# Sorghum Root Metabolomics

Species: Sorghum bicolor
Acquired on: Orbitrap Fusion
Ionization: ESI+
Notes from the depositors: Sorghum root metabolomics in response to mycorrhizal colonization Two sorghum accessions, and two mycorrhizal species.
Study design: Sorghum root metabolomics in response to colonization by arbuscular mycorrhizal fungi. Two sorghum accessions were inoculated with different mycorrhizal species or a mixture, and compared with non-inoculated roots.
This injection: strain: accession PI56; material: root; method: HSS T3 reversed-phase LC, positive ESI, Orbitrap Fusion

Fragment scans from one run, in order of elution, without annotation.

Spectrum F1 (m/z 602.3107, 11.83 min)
peak_mz:216.0560; intensity:0.07
peak_mz:224.1102; intensity:0.08
peak_mz:231.0431; intensity:0.13
peak_mz:242.1207; intensity:0.75
peak_mz:249.2212; intensity:0.06
peak_mz:277.2162; intensity:0.19
peak_mz:295.2259; intensity:0.09
peak_mz:309.1885; intensity:0.06
peak_mz:325.2205; intensity:0.06
peak_mz:326.2150; intensity:0.10
peak_mz:335.2034; intensity:0.06
peak_mz:343.1322; intensity:0.05
peak_mz:344.1398; intensity:0.93
peak_mz:345.1471; intensity:0.10
peak_mz:352.2301; intensity:0.43
peak_mz:409.2549; intensity:0.06
peak_mz:455.2568; intensity:1.00
peak_mz:527.2770; intensity:0.07

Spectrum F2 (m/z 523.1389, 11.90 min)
peak_mz:226.0616; intensity:0.02
peak_mz:255.0648; intensity:0.20
peak_mz:269.0807; intensity:0.75
peak_mz:383.0913; intensity:0.45
peak_mz:398.0547; intensity:0.03
peak_mz:398.1147; intensity:1.00
peak_mz:523.1386; intensity:0.30

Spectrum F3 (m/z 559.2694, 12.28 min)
peak_mz:293.0799; intensity:0.07
peak_mz:319.0965; intensity:0.23
peak_mz:335.0945; intensity:0.05
peak_mz:343.0955; intensity:0.05
peak_mz:345.1127; intensity:0.05
peak_mz:357.1121; intensity:0.08
peak_mz:384.0831; intensity:0.05
peak_mz:385.1498; intensity:0.04
peak_mz:387.1591; intensity:0.07
peak_mz:559.2686; intensity:1.00

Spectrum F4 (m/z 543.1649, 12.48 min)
peak_mz:84.0509; intensity:0.06
peak_mz:267.0649; intensity:1.00
peak_mz:269.0803; intensity:0.61
peak_mz:385.1073; intensity:0.11
peak_mz:403.1180; intensity:0.15
peak_mz:407.1143; intensity:0.14

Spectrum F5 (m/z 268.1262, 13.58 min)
peak_mz:85.0843; intensity:0.10
peak_mz:210.0536; intensity:0.12
peak_mz:226.0620; intensity:0.77
peak_mz:254.0570; intensity:1.00

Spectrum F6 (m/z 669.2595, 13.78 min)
peak_mz:113.0592; intensity:1.00
peak_mz:169.1302; intensity:0.05
peak_mz:178.9845; intensity:0.12
peak_mz:205.0003; intensity:0.29
peak_mz:231.0150; intensity:0.07
peak_mz:275.0424; intensity:0.13

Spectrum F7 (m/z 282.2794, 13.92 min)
peak_mz:111.1058; intensity:0.05
peak_mz:173.5136; intensity:0.19
peak_mz:282.2791; intensity:1.00

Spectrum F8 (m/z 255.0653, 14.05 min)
peak_mz:99.8660; intensity:0.03
peak_mz:119.9237; intensity:0.03
peak_mz:223.2612; intensity:0.03
peak_mz:255.0650; intensity:1.00

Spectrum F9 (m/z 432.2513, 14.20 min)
peak_mz:83.0488; intensity:0.02
peak_mz:101.0594; intensity:0.02
peak_mz:175.0150; intensity:0.23
peak_mz:227.0460; intensity:0.02
peak_mz:231.0777; intensity:0.10
peak_mz:275.0676; intensity:0.15
peak_mz:331.1303; intensity:1.00
peak_mz:387.1934; intensity:0.04

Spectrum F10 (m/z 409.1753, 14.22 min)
peak_mz:94.4281; intensity:0.05
peak_mz:101.4070; intensity:0.05
peak_mz:103.1764; intensity:0.05
peak_mz:161.6419; intensity:0.06
peak_mz:173.4998; intensity:0.23
peak_mz:173.5190; intensity:0.21
peak_mz:256.3351; intensity:0.06
peak_mz:347.2523; intensity:0.05
peak_mz:409.1751; intensity:1.00

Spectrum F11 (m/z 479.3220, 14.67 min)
peak_mz:357.3837; intensity:0.03
peak_mz:435.1796; intensity:1.00
peak_mz:435.2328; intensity:0.03
peak_mz:436.1830; intensity:0.11

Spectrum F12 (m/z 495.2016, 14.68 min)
peak_mz:89.0595; intensity:0.05
peak_mz:184.0733; intensity:0.11
peak_mz:308.0670; intensity:0.07
peak_mz:309.0762; intensity:0.19
peak_mz:435.1808; intensity:0.10
peak_mz:495.2017; intensity:1.00

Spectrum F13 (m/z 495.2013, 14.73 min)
peak_mz:167.1295; intensity:0.05
peak_mz:186.0737; intensity:0.04
peak_mz:269.9434; intensity:0.04
peak_mz:309.0755; intensity:0.25
peak_mz:314.2736; intensity:0.04
peak_mz:426.3968; intensity:0.04
peak_mz:435.1798; intensity:0.10
peak_mz:495.2009; intensity:1.00

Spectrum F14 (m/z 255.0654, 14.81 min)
peak_mz:95.0851; intensity:0.05
peak_mz:246.9113; intensity:0.05
peak_mz:255.0647; intensity:1.00

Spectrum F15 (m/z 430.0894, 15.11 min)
peak_mz:177.8674; intensity:0.05
peak_mz:225.0039; intensity:0.06
peak_mz:311.2941; intensity:1.00
peak_mz:360.0304; intensity:0.14

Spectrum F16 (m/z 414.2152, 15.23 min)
peak_mz:255.7865; intensity:0.14
peak_mz:277.8157; intensity:0.12
peak_mz:313.1237; intensity:0.16
peak_mz:396.2250; intensity:1.00

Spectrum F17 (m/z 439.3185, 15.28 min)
peak_mz:95.0851; intensity:0.03
peak_mz:189.1635; intensity:0.04
peak_mz:191.1788; intensity:0.09
peak_mz:203.1794; intensity:0.10
peak_mz:207.1125; intensity:0.09
peak_mz:208.1158; intensity:0.09
peak_mz:209.1181; intensity:0.07
peak_mz:224.1392; intensity:0.06
peak_mz:225.1420; intensity:0.06
peak_mz:226.1447; intensity:0.04
peak_mz:291.1897; intensity:0.04
peak_mz:308.1968; intensity:0.21
peak_mz:309.1997; intensity:0.67
peak_mz:310.2026; intensity:1.00
peak_mz:374.2442; intensity:0.05
peak_mz:375.2464; intensity:0.11
peak_mz:376.2502; intensity:0.64
peak_mz:394.2607; intensity:0.12

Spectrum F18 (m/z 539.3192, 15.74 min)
peak_mz:216.2655; intensity:0.05
peak_mz:282.2799; intensity:0.05
peak_mz:283.2820; intensity:0.07
peak_mz:539.3194; intensity:1.00

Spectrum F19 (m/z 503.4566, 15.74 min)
peak_mz:123.1164; intensity:0.28
peak_mz:364.3208; intensity:0.24
peak_mz:409.1743; intensity:0.05
peak_mz:430.3678; intensity:1.00
peak_mz:503.4577; intensity:0.21

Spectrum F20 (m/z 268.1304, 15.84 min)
peak_mz:130.0054; intensity:0.10
peak_mz:173.5044; intensity:1.00
peak_mz:173.5224; intensity:0.19
peak_mz:226.0625; intensity:0.43
peak_mz:254.0576; intensity:0.58

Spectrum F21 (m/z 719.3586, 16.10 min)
peak_mz:147.1171; intensity:0.06
peak_mz:282.7418; intensity:0.06
peak_mz:337.0245; intensity:0.36
peak_mz:393.0864; intensity:0.41
peak_mz:460.0388; intensity:0.06
peak_mz:469.1172; intensity:0.23
peak_mz:525.1798; intensity:0.85
peak_mz:581.2437; intensity:1.00
peak_mz:637.3145; intensity:0.07

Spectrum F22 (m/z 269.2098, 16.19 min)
peak_mz:137.0198; intensity:0.26
peak_mz:213.0565; intensity:0.30
peak_mz:226.0612; intensity:0.61
peak_mz:254.0569; intensity:1.00

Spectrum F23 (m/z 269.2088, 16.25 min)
peak_mz:157.0228; intensity:0.23
peak_mz:174.0610; intensity:0.22
peak_mz:203.8537; intensity:0.24
peak_mz:226.0619; intensity:0.87
peak_mz:254.0569; intensity:1.00

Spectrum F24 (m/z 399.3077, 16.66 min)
peak_mz:173.4973; intensity:0.16
peak_mz:173.5163; intensity:0.34
peak_mz:224.9703; intensity:0.04
peak_mz:399.3085; intensity:1.00

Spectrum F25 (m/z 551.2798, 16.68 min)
peak_mz:120.9877; intensity:0.07
peak_mz:160.9817; intensity:0.18
peak_mz:180.1815; intensity:0.04
peak_mz:198.8023; intensity:0.04
peak_mz:202.9924; intensity:0.09
peak_mz:211.0565; intensity:0.05
peak_mz:221.0018; intensity:0.06
peak_mz:251.0506; intensity:0.05
peak_mz:285.8036; intensity:0.04
peak_mz:301.2108; intensity:0.25
peak_mz:375.2450; intensity:0.06
peak_mz:491.2572; intensity:0.08
peak_mz:533.2687; intensity:0.23
peak_mz:551.2802; intensity:1.00

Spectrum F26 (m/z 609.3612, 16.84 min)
peak_mz:132.0491; intensity:0.04
peak_mz:150.8698; intensity:0.05
peak_mz:199.8645; intensity:0.05
peak_mz:398.1525; intensity:0.05
peak_mz:555.4886; intensity:0.05
peak_mz:609.3603; intensity:1.00

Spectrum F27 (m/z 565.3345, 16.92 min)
peak_mz:87.4144; intensity:0.05
peak_mz:91.3355; intensity:0.05
peak_mz:130.7114; intensity:0.06
peak_mz:140.3719; intensity:0.05
peak_mz:140.5362; intensity:0.05
peak_mz:158.7310; intensity:0.06
peak_mz:173.4965; intensity:0.13
peak_mz:173.5152; intensity:0.43
peak_mz:181.7573; intensity:0.06
peak_mz:195.5096; intensity:0.06
peak_mz:202.8634; intensity:0.06
peak_mz:520.5339; intensity:0.07
peak_mz:565.3347; intensity:1.00

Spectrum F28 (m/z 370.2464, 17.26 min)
peak_mz:91.9106; intensity:0.05
peak_mz:124.0864; intensity:1.00
peak_mz:131.0929; intensity:0.04
peak_mz:148.0868; intensity:0.05
peak_mz:160.0797; intensity:0.04
peak_mz:165.1138; intensity:0.06
peak_mz:307.0451; intensity:0.04
